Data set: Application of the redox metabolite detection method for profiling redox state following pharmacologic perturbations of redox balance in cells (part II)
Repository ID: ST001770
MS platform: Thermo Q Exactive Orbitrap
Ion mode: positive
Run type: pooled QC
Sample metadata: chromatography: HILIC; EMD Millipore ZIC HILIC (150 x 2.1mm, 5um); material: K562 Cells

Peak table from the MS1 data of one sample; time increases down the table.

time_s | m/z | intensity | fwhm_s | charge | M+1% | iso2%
753 | 275.037 | 6.9e4 | 15 | - | - | -
753 | 116.075 | 5.1e4 | 11 | - | - | -
753 | 219.195 | 5.0e4 | 46 | - | - | -
755 | 357.249 | 4.3e5 | 28 | 1 | 22 | -
755 | 125.071 | 9.3e4 | 239 | - | - | -
755 | 165.088 | 8.5e4 | 72 | - | - | -
755 | 179.128 | 8.2e4 | 28 | - | - | -
755 | 268.103 | 5.6e4 | 33 | - | - | -
755 | 265.179 | 4.8e4 | 54 | - | - | -
758 | 384.966 | 2.3e5 | 46 | - | - | -
758 | 236.998 | 1.6e5 | 46 | - | - | -
758 | 291.639 | 8.1e4 | 30 | - | - | -
758 | 282.221 | 5.0e4 | 63 | - | - | -
760 | 424.101 | 7.4e5 | 13 | 1 | 16 | -
760 | 163.133 | 1.8e5 | 250 | - | - | -
760 | 446.083 | 1.4e5 | 13 | - | - | -
760 | 933.944 | 8.0e4 | 9 | - | - | -
760 | 216.019 | 5.7e4 | 26 | - | - | -
760 | 383.013 | 5.5e4 | 17 | - | - | -
762 | 189.134 | 4.9e5 | 24 | - | - | -
762 | 406.948 | 8.0e4 | 39 | - | - | -
762 | 72.081 | 6.0e4 | 35 | - | - | -
762 | 193.133 | 5.2e4 | 26 | - | - | -
762 | 164.920 | 5.0e4 | 22 | - | - | -
762 | 335.924 | 4.8e4 | 15 | - | - | -
764 | 278.974 | 2.3e5 | 24 | - | - | -
764 | 638.972 | 6.9e4 | 13 | - | - | -
764 | 529.971 | 6.2e4 | 46 | - | - | -
766 | 144.102 | 5.8e5 | 22 | - | - | -
766 | 320.001 | 3.5e5 | 24 | 1 | 14 | -
766 | 442.958 | 2.8e5 | 17 | 1 | 15 | -
766 | 181.990 | 1.6e5 | 22 | - | - | -
766 | 304.023 | 1.6e5 | 22 | - | - | -
766 | 828.755 | 1.2e5 | 17 | - | - | -
766 | 436.941 | 1.1e5 | 20 | - | - | -
766 | 176.961 | 9.3e4 | 26 | - | - | -
766 | 270.148 | 9.2e4 | 35 | - | - | -
766 | 458.922 | 8.7e4 | 17 | - | - | -
766 | 454.952 | 7.8e4 | 15 | - | - | -
766 | 198.943 | 6.4e4 | 9 | - | - | -
